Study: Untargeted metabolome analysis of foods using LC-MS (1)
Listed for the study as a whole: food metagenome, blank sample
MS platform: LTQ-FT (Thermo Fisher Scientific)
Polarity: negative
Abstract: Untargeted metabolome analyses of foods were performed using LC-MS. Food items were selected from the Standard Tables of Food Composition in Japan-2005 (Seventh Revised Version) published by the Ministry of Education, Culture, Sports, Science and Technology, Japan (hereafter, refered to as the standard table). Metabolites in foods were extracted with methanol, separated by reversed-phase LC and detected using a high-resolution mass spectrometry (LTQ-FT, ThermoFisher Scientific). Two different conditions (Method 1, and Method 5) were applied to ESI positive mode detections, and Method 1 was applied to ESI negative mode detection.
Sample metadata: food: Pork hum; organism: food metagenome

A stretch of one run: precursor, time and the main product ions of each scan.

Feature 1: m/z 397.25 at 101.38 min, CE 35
343.43/100, 325.38/99, 379.32/80, 333.49/58, 225.12/44, 351.51/42, 353.24/38, 328.52/19, 239.32/18, 329.53/18, 223.44/17, 335.36/13, 349.36/13, 291.18/10, 249.25/9, 211.16/7, 297.02/7, 311.45/7, 354.29/7, 279.22/6, 253.27/6, 360.97/6

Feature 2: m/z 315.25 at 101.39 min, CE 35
253.34/100, 297.27/68, 281.33/3

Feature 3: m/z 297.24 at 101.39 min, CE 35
254.24/100, 253.26/54, 255.26/48, 281.35/41, 280.48/36, 252.27/27, 263.35/8, 251.46/5, 283.08/5, 237.17/5, 227.12/5, 239.31/4, 279.65/3, 231.09/3

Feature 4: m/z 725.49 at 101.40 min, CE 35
679.42/100, 279.36/62, 605.18/31, 343.27/30, 387.25/29, 388.47/22, 678.66/21, 311.21/18, 295.34/14, 707.24/11, 327.26/10, 253.24/8, 715.59/7, 431.32/7, 254.35/6, 315.86/6, 315.23/6, 325.33/5, 653.18/5, 298.47/5, 689.34/5, 645.53/5

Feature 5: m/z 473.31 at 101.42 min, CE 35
281.30/100, 427.12/77, 429.33/37, 455.50/33, 401.32/21, 458.37/21, 405.35/18, 457.35/15, 437.17/12, 205.22/9, 230.98/6, 430.25/6, 418.90/6, 228.32/6, 435.49/6, 327.41/5, 387.54/5, 162.97/5, 383.13/5, 416.89/5, 441.31/5, 454.47/5

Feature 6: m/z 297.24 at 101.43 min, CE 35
253.23/100, 251.28/19, 279.33/17, 183.03/4

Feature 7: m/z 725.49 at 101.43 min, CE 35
679.45/100, 279.33/62, 605.51/25, 678.47/19, 253.23/16, 343.34/14, 387.34/13, 295.25/12, 707.66/12, 311.34/9, 297.16/9, 327.21/7, 677.60/7, 388.36/7, 369.29/6, 325.39/5, 298.32/5, 316.13/5, 309.37/5, 254.26/4, 697.29/4, 315.26/4

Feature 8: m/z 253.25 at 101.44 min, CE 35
237.20/100, 225.21/58, 235.31/14, 209.20/5, 233.12/2

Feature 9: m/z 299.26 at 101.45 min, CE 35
254.33/100, 253.32/44, 281.27/35, 255.37/33, 252.35/18, 280.30/15, 283.15/6, 227.32/4, 251.59/4, 239.10/4, 263.08/3, 237.37/3, 257.12/2

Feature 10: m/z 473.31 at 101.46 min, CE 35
281.33/100, 427.20/95, 455.50/18, 458.23/13, 162.98/12, 457.44/12, 454.75/11, 429.04/11, 325.42/10, 405.45/9, 429.65/8, 322.33/8, 343.57/7, 443.36/6, 411.47/6, 413.65/5, 401.22/5, 150.95/4, 281.97/4, 403.03/4, 360.88/3, 207.19/3

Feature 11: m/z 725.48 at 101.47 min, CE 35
679.41/100, 279.32/35, 678.40/19, 605.44/19, 311.34/10, 343.31/10, 295.22/10, 315.25/8, 707.52/6, 297.81/6, 325.43/6, 293.35/4, 316.18/4, 312.19/4, 387.43/3, 461.27/3, 327.34/3, 252.94/2, 385.30/2, 656.79/2, 428.90/2, 652.68/2

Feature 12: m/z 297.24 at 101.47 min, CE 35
253.27/100, 251.27/17, 279.23/15, 183.02/4

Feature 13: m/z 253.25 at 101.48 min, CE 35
237.29/100, 225.28/50, 235.07/14, 209.16/5

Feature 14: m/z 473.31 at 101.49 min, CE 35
427.04/100, 281.38/90, 429.48/27, 455.61/25, 457.35/13, 325.42/8, 454.90/8, 205.16/6, 456.58/5, 261.32/4, 411.43/4, 163.20/4, 453.86/4, 427.71/4, 254.32/3, 393.67/3, 401.57/3, 150.90/3, 300.98/3, 262.61/2, 229.36/2, 437.44/2

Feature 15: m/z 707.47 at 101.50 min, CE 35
661.28/100, 663.26/61, 295.33/59, 299.32/36, 576.49/34, 587.56/30, 309.36/30, 688.62/21, 689.66/18, 277.13/18, 293.26/16, 653.49/16, 369.07/12, 623.43/11, 660.18/11, 417.51/10, 671.48/9, 394.44/8, 297.38/8, 483.62/8, 303.38/8, 382.96/7

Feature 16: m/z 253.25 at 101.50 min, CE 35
237.28/100, 225.20/44, 235.26/11, 209.16/3

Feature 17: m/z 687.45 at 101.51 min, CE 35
669.48/100, 641.75/52, 255.31/24, 619.34/14, 293.37/14, 621.57/13, 431.33/7, 357.12/3, 449.34/3, 375.38/3, 670.54/3, 365.39/3, 413.33/3, 391.28/2, 295.37/2

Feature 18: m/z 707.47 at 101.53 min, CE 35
295.25/100, 661.20/85, 299.26/52, 663.63/44, 309.20/36, 689.77/34, 688.83/27, 587.48/25, 293.42/23, 662.56/22, 660.23/22, 576.56/20, 369.09/17, 385.28/17, 569.59/17, 277.45/16, 577.63/15, 575.57/13, 653.45/12, 291.21/11, 311.36/10, 297.37/9

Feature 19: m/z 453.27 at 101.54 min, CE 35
407.35/100, 408.36/41, 435.33/9, 200.89/4, 436.40/2

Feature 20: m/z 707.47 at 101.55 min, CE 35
387.46/100, 663.08/75, 303.33/43, 295.26/36, 361.29/30, 662.00/30, 454.31/18, 655.34/18, 300.33/18, 690.67/17, 299.26/13, 369.16/11, 455.26/9, 431.20/9, 277.27/9, 311.38/8, 653.33/8, 309.32/7, 691.58/7, 665.41/7, 395.54/7, 294.41/7

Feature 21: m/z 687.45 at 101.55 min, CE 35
669.47/100, 641.71/86, 255.27/29, 619.44/19, 293.28/18, 621.60/12, 431.39/12, 375.37/6, 357.19/5, 295.27/4, 643.82/3, 575.33/3, 607.74/3, 391.37/3, 365.44/2, 670.87/2, 557.15/2

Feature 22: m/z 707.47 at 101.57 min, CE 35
661.35/100, 295.25/75, 689.74/65, 299.35/48, 660.26/35, 309.35/34, 663.67/29, 293.35/29, 277.34/27, 369.06/27, 688.70/25, 587.40/25, 662.95/23, 576.45/22, 653.24/14, 255.28/10, 619.77/10, 290.70/10, 649.40/10, 575.81/9, 639.38/9, 311.32/9

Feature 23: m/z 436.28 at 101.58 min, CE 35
195.98/100, 417.35/32, 418.45/14, 239.31/12, 393.46/7, 391.45/6, 139.98/5, 375.29/3, 367.69/3, 392.69/3, 419.45/2, 152.96/2

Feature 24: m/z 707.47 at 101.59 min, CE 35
387.47/100, 663.17/26, 295.40/23, 690.81/20, 455.25/19, 299.30/19, 454.28/18, 662.12/16, 361.25/14, 303.39/11, 368.96/10, 655.39/10, 589.59/8, 665.65/8, 431.25/8, 296.32/7, 300.37/7, 311.23/6, 691.79/6, 588.52/5, 370.12/5, 664.41/5

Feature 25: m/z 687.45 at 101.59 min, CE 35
669.52/100, 641.76/79, 255.26/30, 619.45/19, 621.47/14, 293.34/11, 431.25/6, 357.29/5, 391.37/4, 375.30/3, 365.35/3, 607.40/3, 295.35/3

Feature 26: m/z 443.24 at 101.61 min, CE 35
387.38/100, 425.12/72, 399.43/65, 389.43/44, 353.40/42, 388.43/31, 398.53/27, 381.50/26, 296.26/22, 371.37/21, 337.28/20, 365.45/19, 397.36/19, 178.95/17, 383.37/16, 425.75/16, 407.46/15, 355.37/14, 281.46/13, 186.35/12, 392.33/12, 372.16/12

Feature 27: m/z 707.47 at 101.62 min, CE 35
387.40/100, 295.37/22, 454.04/21, 361.24/19, 455.14/15, 299.38/15, 663.30/14, 662.26/13, 303.36/11, 691.59/10, 300.28/10, 655.39/9, 690.51/9, 589.69/7, 571.44/7, 645.40/6, 628.88/5, 648.12/5, 370.26/5, 672.79/5, 661.40/4, 588.68/4

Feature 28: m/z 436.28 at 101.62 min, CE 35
196.08/100, 417.36/18, 239.34/12, 418.41/9, 393.45/6, 139.95/4, 391.41/4, 373.32/3, 375.53/2, 152.93/2

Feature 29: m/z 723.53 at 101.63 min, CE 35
677.44/100, 387.45/97, 704.78/25, 253.32/24, 315.35/23, 293.41/15, 676.60/15, 651.65/14, 345.28/10, 679.81/9, 687.48/8, 309.26/8, 383.07/8, 325.04/8, 339.51/7, 297.45/7, 423.16/7, 577.63/6, 607.44/6, 686.79/6, 291.38/6, 655.55/6

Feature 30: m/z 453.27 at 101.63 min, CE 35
407.36/100, 408.46/78, 435.27/11, 200.90/9, 436.21/6, 391.55/2

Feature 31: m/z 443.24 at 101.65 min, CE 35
387.33/100, 389.31/35, 399.41/28, 425.31/27, 388.54/26, 353.33/25, 407.27/23, 337.28/23, 409.50/19, 398.48/16, 424.39/15, 335.35/15, 405.17/14, 255.12/13, 365.38/12, 281.47/11, 371.40/11, 385.49/10, 179.04/10, 373.64/10, 327.42/9, 375.32/9

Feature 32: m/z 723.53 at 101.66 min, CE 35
387.41/100, 677.45/95, 651.47/39, 253.24/32, 603.51/28, 655.39/21, 705.65/21, 293.30/19, 315.32/18, 704.87/17, 676.67/15, 309.42/15, 405.43/14, 659.49/13, 439.57/10, 686.67/9, 297.22/9, 291.39/8, 679.43/8, 547.24/8, 311.40/8, 665.88/8

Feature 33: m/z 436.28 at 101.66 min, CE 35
196.06/100, 239.26/15, 417.41/14, 393.43/11, 391.41/6, 418.46/6, 139.99/4, 377.28/3, 152.98/3, 373.35/2

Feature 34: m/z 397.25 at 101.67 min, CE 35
333.46/100, 343.28/75, 379.39/51, 325.39/41, 225.23/40, 351.34/30, 239.22/30, 211.16/14, 353.29/14, 361.46/9, 269.11/8, 327.19/8, 334.75/8, 352.44/7, 329.34/7, 369.29/6, 307.31/6, 349.70/6, 209.11/5, 321.46/5, 281.60/5, 279.30/4

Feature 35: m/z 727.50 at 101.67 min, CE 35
311.28/100, 680.21/97, 680.99/95, 279.29/75, 295.30/60, 681.64/59, 691.60/37, 388.48/32, 449.51/26, 431.27/22, 546.54/21, 280.46/18, 708.52/17, 313.41/16, 465.24/16, 297.30/16, 659.54/15, 644.55/15, 666.08/15, 709.56/14, 589.70/14, 277.25/13

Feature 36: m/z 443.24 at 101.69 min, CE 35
387.42/100, 407.37/63, 353.35/45, 389.51/40, 399.40/38, 397.44/25, 425.26/22, 337.19/17, 365.26/17, 398.50/17, 409.50/14, 391.16/11, 335.50/11, 388.71/10, 395.97/10, 339.34/10, 381.39/9, 385.48/9, 374.93/9, 383.54/9, 277.36/8, 178.96/8

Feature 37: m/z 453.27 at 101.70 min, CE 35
407.33/100, 435.36/5, 434.64/2

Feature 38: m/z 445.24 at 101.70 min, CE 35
427.47/100, 401.40/84, 388.31/50, 389.42/49, 407.48/41, 354.37/32, 408.44/30, 383.50/29, 277.08/29, 385.78/26, 391.37/25, 387.01/24, 409.44/24, 353.37/23, 331.41/22, 355.46/21, 205.06/21, 416.40/18, 335.27/18, 366.21/15, 428.43/14, 357.49/12

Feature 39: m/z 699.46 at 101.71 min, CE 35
663.45/100, 681.59/62, 447.39/45, 662.57/39, 653.40/34, 630.70/30, 661.15/29, 545.28/24, 684.03/23, 625.22/23, 626.56/23, 402.25/21, 644.93/21, 343.55/18, 641.40/18, 431.24/18, 467.48/17, 699.42/17, 311.31/17, 456.68/17, 384.26/16, 389.53/16

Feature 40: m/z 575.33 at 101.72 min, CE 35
277.14/100, 520.49/74, 519.47/63, 539.21/35, 521.42/33, 338.31/7, 409.27/5, 557.46/3, 259.12/3, 217.09/2, 279.34/2

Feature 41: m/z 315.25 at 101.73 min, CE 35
253.26/100, 297.29/76

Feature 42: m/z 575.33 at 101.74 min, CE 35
277.13/100, 519.51/57, 520.53/52, 539.43/35, 521.50/29, 338.30/7, 409.42/6, 217.11/4, 538.78/3, 259.21/3, 507.28/2

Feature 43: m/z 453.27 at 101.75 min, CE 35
407.34/100, 435.24/5

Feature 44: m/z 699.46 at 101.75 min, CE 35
681.25/100, 671.08/43, 653.71/38, 253.22/37, 662.53/34, 431.34/32, 663.55/32, 622.67/32, 661.53/29, 652.57/29, 445.24/28, 557.64/27, 682.13/26, 381.34/25, 563.60/23, 368.22/23, 643.49/19, 606.87/18, 639.63/18, 294.92/18, 403.57/18, 456.42/17

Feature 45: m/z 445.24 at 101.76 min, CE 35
400.39/100, 401.37/61, 388.43/47, 408.98/46, 366.35/39, 427.22/37, 383.47/29, 426.19/29, 387.36/26, 376.18/25, 407.36/25, 389.27/25, 353.35/19, 355.37/19, 337.25/17, 410.25/16, 255.20/13, 399.31/13, 390.40/12, 327.86/11, 191.04/10, 413.38/10

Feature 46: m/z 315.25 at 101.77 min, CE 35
253.27/100, 297.28/67

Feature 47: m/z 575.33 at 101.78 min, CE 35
277.14/100, 520.44/56, 519.47/39, 539.28/37, 521.44/22, 338.39/6, 217.13/5, 409.37/5, 258.98/3

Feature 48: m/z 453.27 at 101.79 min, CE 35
407.28/100, 435.15/7

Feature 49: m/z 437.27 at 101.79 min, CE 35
196.08/100, 239.19/15, 393.29/12, 419.23/6, 418.25/6, 375.54/5, 197.01/4, 140.03/2, 152.93/2

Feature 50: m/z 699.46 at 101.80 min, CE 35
680.55/100, 663.58/85, 281.52/78, 681.55/64, 653.41/56, 412.64/55, 661.48/52, 640.61/44, 447.49/41, 652.66/40, 683.71/39, 431.93/38, 625.78/38, 429.56/34, 325.46/33, 382.32/33, 649.25/31, 445.77/27, 533.47/25, 579.28/24, 516.30/24, 631.49/23

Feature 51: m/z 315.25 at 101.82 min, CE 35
253.27/100, 297.28/72

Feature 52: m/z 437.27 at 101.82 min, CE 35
196.00/100, 239.20/12, 393.36/10, 197.02/6, 419.50/5, 140.01/4, 418.47/4, 153.05/4, 375.50/3, 240.28/3, 394.32/3, 401.24/3, 364.33/2

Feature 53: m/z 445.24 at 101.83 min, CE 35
366.44/100, 410.39/96, 400.34/84, 401.19/74, 409.32/48, 389.36/41, 376.20/41, 365.42/40, 388.39/39, 408.38/39, 426.48/36, 427.31/34, 373.39/31, 353.73/31, 372.08/30, 354.60/21, 407.24/20, 390.41/20, 383.54/19, 355.40/19, 337.23/19, 277.33/18

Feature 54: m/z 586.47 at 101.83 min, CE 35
287.25/100, 568.49/78, 241.29/21, 225.27/13, 550.35/10, 207.21/9, 286.26/8, 342.34/8, 269.23/7, 569.57/7, 330.34/6, 288.25/4, 540.49/2, 556.85/2, 242.26/2

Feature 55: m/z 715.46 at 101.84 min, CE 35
696.51/100, 697.50/32, 679.01/26, 679.74/19, 699.96/13, 431.18/11, 297.31/10, 282.28/9, 281.41/9, 293.17/9, 447.14/9, 467.58/9, 652.64/8, 559.54/7, 493.15/7, 433.47/7, 669.45/7, 648.67/6, 432.28/6, 672.70/6, 661.36/5, 677.57/5

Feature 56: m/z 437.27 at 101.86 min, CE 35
195.97/100, 239.37/11, 139.92/7, 393.32/6, 197.03/5, 418.50/4, 419.46/4, 255.41/3, 405.35/3, 152.90/2, 365.42/2

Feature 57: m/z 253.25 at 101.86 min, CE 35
237.21/100, 225.23/54, 235.31/10, 209.32/4

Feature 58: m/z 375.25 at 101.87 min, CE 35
303.28/100, 357.36/5

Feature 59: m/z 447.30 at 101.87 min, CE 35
389.36/100, 255.24/53, 401.17/52, 429.33/29, 283.39/15, 403.50/15, 405.32/13, 301.14/8, 225.00/5, 447.36/5, 411.26/4, 385.30/4, 402.43/4, 367.51/3, 178.81/3, 387.37/3, 354.41/3, 420.80/2, 430.61/2, 417.83/2

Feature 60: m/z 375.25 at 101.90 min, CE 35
303.32/100, 357.40/5

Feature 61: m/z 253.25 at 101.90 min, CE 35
237.27/100, 225.19/55, 235.23/11, 209.15/5

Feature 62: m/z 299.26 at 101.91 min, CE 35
254.28/100, 253.36/48, 281.36/28, 255.37/26, 283.12/18, 252.71/15, 280.48/6, 239.23/5, 237.29/3, 185.00/3, 227.16/2

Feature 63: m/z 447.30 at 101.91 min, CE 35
389.43/100, 401.01/54, 255.27/51, 429.42/25, 405.30/18, 403.36/17, 431.46/7, 411.26/7, 417.37/6, 402.23/6, 301.13/5, 387.41/5, 385.53/5, 225.08/4, 283.31/3, 428.58/3, 193.16/3
